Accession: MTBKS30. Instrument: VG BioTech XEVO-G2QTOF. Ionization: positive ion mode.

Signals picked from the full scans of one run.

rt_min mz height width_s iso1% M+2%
2.14 181.063 3.9e2 1 - -
2.14 169.976 3.7e2 3 - -
2.14 88.111 4.7e2 2 - -
2.14 460.217 3.4e2 2 29 -
2.14 411.071 4.8e2 1 - -
2.14 127.071 4.6e2 3 - -
2.14 271.083 3.8e2 1 - -
2.15 605.239 7.6e2 2 - -
2.15 88.112 4.6e2 1 - -
2.15 411.066 5.1e2 2 - -
2.15 164.040 4.9e2 2 - -
2.15 467.050 3.5e2 3 - -
2.16 111.020 3.4e2 8 - -
2.16 467.056 3.5e2 1 - -
2.16 186.960 3.4e2 1 - -
2.17 139.041 3.2e2 1 - -
2.17 202.954 3.7e2 1 - -
2.17 308.090 3.2e2 1 20 -
2.19 186.957 5.0e2 1 - -
2.19 253.146 5.6e2 0 - -
2.20 249.123 5.3e2 1 - -
2.20 139.037 3.1e2 1 - -
2.21 232.093 3.2e2 1 - -
2.22 186.955 3.8e2 2 - -
2.22 123.044 6.9e2 3 - -
2.22 141.958 5.3e2 4 - -
2.22 182.986 3.7e2 3 - -
2.22 202.953 4.1e2 3 - -
2.23 129.020 3.1e2 1 - -
2.23 250.131 4.1e2 2 - -
2.23 232.095 3.9e2 1 - -
2.24 169.976 3.8e2 2 - -
2.24 138.054 5.7e2 3 - -
2.25 130.007 3.9e2 1 - -
2.26 186.953 3.2e2 1 - -
2.26 141.960 3.3e2 1 - -
2.26 202.948 3.9e2 2 - -
2.26 138.057 3.6e2 2 - -
2.27 168.094 3.6e2 1 - -
2.27 209.092 5.1e2 2 - -
2.27 158.070 4.0e2 2 - -
2.28 121.065 3.7e2 1 - -
2.28 192.066 6.3e2 3 - -
2.28 103.054 5.6e2 3 - -
2.29 107.051 3.6e2 1 - -
2.29 168.090 4.4e2 1 - -
2.29 135.068 5.1e2 1 - -
2.30 130.008 3.1e2 1 - -
2.30 192.062 3.2e2 1 - -
2.30 237.084 5.9e2 1 - -
2.30 135.066 4.5e2 1 - -
2.31 237.087 5.3e2 3 - -
2.31 135.068 4.0e2 0 - -
2.32 131.050 3.5e2 1 - -
2.33 130.007 3.1e2 1 - -
2.34 186.953 3.6e2 1 - -
2.34 110.020 3.4e2 2 - -
2.35 130.966 7.8e2 8 - -
2.35 111.019 3.9e2 2 - -
2.35 158.003 7.3e2 14 - -
2.36 171.994 3.3e2 1 - -
2.36 202.949 4.2e2 1 - -
2.36 182.986 3.2e2 1 - -
2.36 141.959 5.0e2 2 - -
2.37 483.199 3.2e2 2 - -
2.37 182.984 3.7e2 1 - -
2.38 221.091 3.9e2 3 - -
2.38 278.607 3.1e2 1 - -
2.39 193.068 3.3e2 0 - -
2.40 171.995 3.4e2 1 - -
2.40 202.949 3.5e2 1 - -
2.41 221.126 4.1e2 1 - -
2.41 221.092 3.8e2 1 - -
2.41 184.094 3.9e2 1 - -
2.41 202.107 7.0e2 3 - -
2.42 157.998 4.8e2 1 - -
2.42 250.128 6.4e2 1 - -
2.42 235.118 4.6e2 1 - -
2.42 221.120 7.8e2 3 - -
2.44 171.992 3.3e2 1 - -
2.46 355.102 3.5e2 3 - -
2.46 203.139 7.6e2 3 - -
2.46 283.167 5.9e2 2 - -
2.46 182.987 3.5e2 4 - -
2.47 157.999 4.4e2 1 - -
2.47 605.237 5.2e2 1 - -
2.47 128.950 5.5e2 9 - -
2.47 186.956 5.1e2 3 - -
2.47 202.951 4.4e2 2 - -
2.48 169.977 4.6e2 3 - -
2.49 111.020 4.6e2 3 - -
2.49 220.114 4.4e2 1 - -
2.49 110.019 4.1e2 3 - -
2.50 236.148 5.5e2 1 - -
2.50 147.043 3.5e2 1 - -
2.51 147.045 3.7e2 3 - -
2.52 218.117 3.1e2 2 - -
2.52 171.993 3.7e2 3 - -
2.52 182.983 3.2e2 4 - -
2.52 202.951 3.9e2 2 - -
2.54 130.007 3.1e2 1 - -
2.54 158.002 8.5e2 3 - -
2.54 182.979 3.1e2 1 - -
2.54 186.957 4.3e2 3 - -
2.56 186.953 3.1e2 1 - -
2.56 137.059 3.3e2 2 - -
2.57 148.059 3.5e2 0 - -
2.57 335.110 3.1e2 1 - -
2.58 141.958 4.3e2 5 - -
2.58 342.212 4.0e2 1 - -
2.59 139.038 5.1e2 3 - -
2.59 177.053 3.6e2 2 - -
2.59 130.009 3.1e2 3 - -
2.59 251.140 6.2e2 3 - -
2.59 202.950 4.5e2 2 - -
2.59 177.055 4.8e2 2 - -
2.60 168.065 3.4e2 1 - -
2.60 111.020 4.4e2 2 - -
2.60 182.985 3.1e2 2 - -
2.61 484.208 3.4e2 3 - -
2.64 110.020 4.7e2 1 - -
2.64 747.140 3.5e2 1 - -
2.64 186.956 4.2e2 3 - -
2.65 711.208 4.1e2 1 - -
2.65 707.172 5.1e2 1 - -
2.65 726.232 3.6e2 1 - -
2.66 803.133 6.7e2 3 - -
2.66 735.660 4.4e2 1 - -
2.66 518.147 3.1e2 1 - -
2.66 516.118 6.5e2 2 - -
2.66 110.018 4.5e2 1 - -
2.66 142.086 3.3e2 2 - -
2.66 711.218 6.4e2 1 - -
2.66 747.145 4.7e2 3 - -
2.66 745.122 3.3e2 1 - -
2.66 803.161 3.2e2 1 - -
2.67 724.199 3.2e2 2 64 -
2.67 707.202 7.7e2 1 - -
2.67 356.104 5.7e2 3 28 -
2.67 341.070 8.8e2 1 - -
2.67 182.983 3.2e2 3 - -
2.67 705.149 7.4e2 1 - -
2.67 706.169 4.1e2 2 - -
2.67 248.129 3.9e2 1 - -
2.67 735.649 3.6e2 2 - -
2.67 708.194 4.3e2 2 - -
2.67 141.959 3.4e2 1 - -
2.67 242.137 3.1e2 2 - -
2.68 707.171 7.6e2 1 - -
2.68 323.056 3.4e2 2 - -
2.68 518.143 4.4e2 1 - -
2.68 804.140 3.4e2 2 56 -
2.68 130.008 3.0e2 1 - -
2.69 235.141 5.8e2 1 - -
2.69 248.127 3.7e2 3 - -
2.69 803.142 7.0e2 1 - -
2.69 711.217 5.3e2 0 - -
2.69 707.198 4.0e2 1 - -
2.70 147.044 3.1e2 1 - -
2.70 165.055 3.7e2 2 - -
2.70 202.949 3.6e2 1 - -
2.70 705.153 6.1e2 1 54 -
2.70 707.182 5.6e2 1 - -
2.70 711.200 4.8e2 1 - -
2.70 710.232 3.4e2 1 - -
2.70 169.978 4.4e2 3 - -
2.71 147.043 4.5e2 1 - -
2.71 169.973 3.8e2 1 - -
2.71 130.007 3.3e2 2 - -
2.71 177.055 7.3e2 0 - -
2.72 808.108 3.1e2 1 70 -
2.72 111.020 4.0e2 1 - -
2.72 130.966 5.8e2 9 - -
2.72 287.117 3.7e2 1 - -
2.72 141.958 3.7e2 4 - -
2.73 691.176 4.6e2 2 - -
2.73 517.123 5.1e2 2 - -
2.74 707.179 7.1e2 1 - -
2.74 307.168 6.7e2 3 - -
2.74 515.122 5.4e2 3 - -
2.75 707.197 4.9e2 1 - -
2.75 747.156 6.4e2 1 - -
2.75 517.148 4.9e2 2 - -
2.75 111.020 3.2e2 1 - -
2.75 287.114 7.5e2 2 - -
2.75 692.187 4.7e2 2 25 -
2.75 169.975 3.4e2 1 - -
2.75 660.166 3.3e2 1 - -
2.76 726.220 5.1e2 1 - -
2.76 402.574 4.9e2 2 - -
2.76 273.062 3.3e2 1 - -
2.76 808.108 4.7e2 3 - -
2.76 515.112 5.8e2 1 - -
2.77 707.175 8.3e2 1 - -
2.77 518.140 3.9e2 2 - -
2.77 660.177 7.8e2 2 - -
2.77 515.118 4.3e2 0 - -
2.78 251.138 3.5e2 1 - -
2.78 169.977 3.3e2 4 - -
2.78 141.960 3.5e2 3 - -
2.78 141.956 3.9e2 2 - -
2.78 111.021 3.5e2 1 - -
2.78 747.161 3.3e2 1 - -
2.78 515.114 4.2e2 0 - -
2.78 130.970 3.3e2 1 - -
2.79 914.290 5.1e2 2 22 -
2.79 710.181 3.5e2 1 - -
2.79 913.288 8.0e2 2 - -
2.79 660.184 3.8e2 2 - -
2.79 265.153 3.0e2 1 - -
2.79 660.162 4.8e2 1 42 -
2.79 251.141 3.6e2 1 - -
2.79 708.196 3.1e2 1 - -
2.80 691.166 3.1e2 1 - -
2.80 209.090 3.2e2 1 - -
2.80 169.975 4.3e2 1 - -
2.80 159.092 4.0e2 2 - -
2.81 146.059 7.8e2 2 - -
2.81 158.004 7.6e2 2 - -
2.81 111.019 4.1e2 1 - -
2.81 515.123 3.9e2 1 - -
2.81 517.125 3.9e2 1 - -
2.81 273.065 3.3e2 1 - -
2.82 660.171 4.9e2 1 - -
2.82 402.574 3.4e2 1 - -
2.82 130.050 3.4e2 0 - -
2.83 355.097 6.1e2 1 - -
2.83 913.304 5.2e2 1 - -
2.83 206.100 6.4e2 1 - -
2.84 189.076 7.3e2 1 - -
2.84 179.033 7.2e2 2 15 -
2.84 182.986 3.7e2 3 - -
2.84 174.091 4.4e2 2 - -
2.85 341.082 3.6e2 1 - -
2.85 711.193 7.4e2 1 24 -
2.85 190.086 7.0e2 2 - -
2.85 295.062 5.6e2 1 - -
2.85 711.231 4.2e2 1 - -
2.85 179.036 7.0e2 1 - -
2.85 341.065 3.7e2 1 - -
2.85 747.157 6.2e2 3 - -
2.85 499.129 4.4e2 2 34 -
2.85 337.091 4.2e2 2 - -
2.85 736.650 3.0e2 1 - -
2.86 169.977 4.4e2 1 - -
2.86 1417.359 3.6e2 1 - -
2.86 660.173 5.4e2 1 - -
2.86 803.134 3.6e2 1 - -
2.86 111.019 3.2e2 1 - -
2.86 762.112 3.0e2 1 - -
2.86 692.214 4.6e2 1 - -
2.86 1415.363 3.3e2 1 - -
2.86 723.182 4.4e2 1 - -
2.87 736.156 5.0e2 4 40 -
2.87 499.122 6.0e2 1 - -
2.87 382.060 3.4e2 2 - -
2.87 1417.377 5.0e2 1 64 -
2.87 190.080 3.4e2 1 - -
2.88 735.143 3.6e2 1 - -
2.88 185.165 3.7e2 3 - -
2.88 182.983 3.1e2 1 - -
2.88 447.114 8.8e2 5 - -
2.88 487.123 6.8e2 4 - -
2.88 1417.391 5.2e2 1 73 25
2.88 660.181 3.4e2 1 - -
2.88 706.172 4.6e2 3 - -
2.89 723.172 3.4e2 1 - -
2.89 708.218 3.1e2 1 - -
2.89 711.219 6.8e2 1 - -
2.89 747.160 4.5e2 2 - -
2.89 711.192 4.4e2 1 - -
2.89 803.134 3.6e2 1 - -
2.89 693.189 5.5e2 1 - -
2.89 517.134 7.8e2 1 - -
2.89 724.194 3.5e2 2 - -
2.90 660.173 4.0e2 1 - -
2.90 382.059 3.0e2 1 - -
2.90 726.245 3.7e2 1 - -
2.90 341.065 3.2e2 1 - -
2.90 726.221 4.4e2 1 - -
2.90 706.169 3.9e2 1 - -
2.91 174.093 4.2e2 1 - -
2.91 692.177 4.4e2 1 - -
2.91 186.956 3.1e2 3 - -
2.91 693.214 3.1e2 2 - -
2.91 705.142 4.8e2 0 - -
2.91 706.190 3.7e2 1 - -
2.91 693.198 3.8e2 1 - -
2.92 517.129 5.6e2 1 - -
2.92 466.106 4.1e2 1 - -
2.92 708.195 5.1e2 1 - -
2.92 128.952 4.6e2 2 - -
2.93 773.200 6.7e2 1 - -
2.93 242.141 6.4e2 4 - -
2.93 708.177 4.2e2 1 - -
2.94 169.977 4.1e2 3 - -
2.94 130.007 3.2e2 7 - -
2.94 158.003 7.5e2 3 - -
2.94 705.162 6.8e2 1 - -
2.94 305.063 4.1e2 2 - -
2.94 466.115 4.3e2 1 - -
2.94 517.136 3.8e2 1 - -
2.94 186.961 3.5e2 1 - -
2.95 710.182 5.3e2 1 - -
2.95 305.071 3.7e2 2 - -
2.95 387.158 3.5e2 1 - -
2.95 707.175 6.1e2 1 - -
2.95 515.115 4.9e2 1 - -
2.96 181.049 6.3e2 0 - -
2.96 629.160 5.7e2 3 - -
2.96 707.201 4.8e2 1 - -
2.96 387.159 5.4e2 1 - -
2.96 337.093 4.1e2 1 - -
2.96 354.095 3.1e2 1 - -
2.97 186.955 3.4e2 1 - -
2.97 396.129 3.2e2 1 - -
2.97 393.054 3.2e2 1 - -
2.97 305.068 3.0e2 1 - -
2.97 353.088 7.4e2 2 - -
2.97 691.198 5.5e2 2 - -
2.97 387.153 5.2e2 1 32 -
2.97 141.959 3.8e2 3 - -
2.97 179.031 3.8e2 1 - -
2.97 265.161 3.5e2 1 - -
2.98 169.974 3.2e2 1 - -
2.98 710.219 3.9e2 1 - -
2.98 387.146 3.8e2 1 - -
2.99 181.050 4.3e2 2 - -
2.99 182.986 3.6e2 2 - -
2.99 707.178 5.5e2 1 - -
2.99 710.193 3.9e2 2 - -
2.99 707.191 4.3e2 1 - -
2.99 387.162 3.3e2 1 - -
2.99 128.953 3.1e2 1 - -
3.00 691.173 3.1e2 2 - -
3.00 130.962 3.9e2 1 - -
3.00 353.091 3.9e2 1 - -
3.00 169.975 3.4e2 2 - -
3.01 707.169 3.3e2 2 - -
3.01 149.071 5.2e2 1 19 -
3.01 113.963 3.3e2 0 - -
3.02 130.157 3.9e2 3 - -
3.02 169.979 3.3e2 1 - -
3.02 627.154 3.1e2 1 - -
3.03 130.162 4.3e2 1 - -
3.03 710.203 3.8e2 3 28 -
3.03 515.122 3.1e2 1 42 -
3.03 111.019 4.4e2 2 - -
3.04 261.130 6.1e2 2 - -
3.04 110.019 5.9e2 1 - -
3.04 157.997 3.3e2 1 - -
3.04 149.074 8.8e2 3 - -
3.05 394.061 4.3e2 0 - -
3.05 354.087 6.1e2 1 - -
3.05 601.085 3.8e2 1 - -
3.05 763.123 4.8e2 1 - -
3.05 454.020 3.8e2 1 - -
3.05 261.126 3.9e2 1 - -
3.06 561.115 6.4e2 0 49 -
3.06 394.058 7.6e2 1 - -
3.06 762.113 6.2e2 2 - -
3.06 764.125 3.8e2 1 - -
3.06 377.085 3.4e2 1 - -
3.06 395.057 7.1e2 4 - -
3.06 145.066 5.2e2 2 - -
3.06 1087.254 4.4e2 3 - -
3.06 551.121 7.1e2 3 35 -
3.06 707.170 5.7e2 1 37 -
3.06 728.173 4.1e2 1 86 -
3.06 914.213 4.1e2 1 - -
3.06 913.726 3.6e2 1 - -
3.07 270.007 4.6e2 2 - -
3.07 731.182 3.2e2 4 - -
3.07 735.152 4.1e2 1 - -
3.07 499.126 5.3e2 1 - -
3.07 913.214 8.4e2 2 93 -
3.07 175.148 6.0e2 3 17 -
3.07 558.605 5.8e2 1 - -
3.07 601.091 6.5e2 1 - -
3.07 728.159 4.6e2 1 - -
3.08 175.146 6.5e2 1 - -
3.08 735.665 3.7e2 1 - -
3.08 270.003 5.2e2 1 - -
3.08 1115.196 3.8e2 1 - -
3.08 543.134 6.8e2 0 48 -
3.08 764.125 3.8e2 3 - -
3.08 1061.262 3.2e2 1 59 -
3.08 561.613 3.7e2 1 - -
3.08 517.131 3.3e2 1 - -
3.08 735.143 3.1e2 1 105 -
3.08 1118.199 6.3e2 1 - -
3.08 135.044 6.0e2 3 - -
3.08 323.054 4.2e2 1 16 -
3.09 735.158 4.1e2 2 - -
3.09 1115.175 3.6e2 1 - -
3.09 601.085 7.8e2 1 - -
3.09 728.170 5.2e2 2 - -
3.09 914.187 3.0e2 1 - -
3.09 728.661 4.1e2 1 - -
3.09 544.136 3.4e2 1 36 -
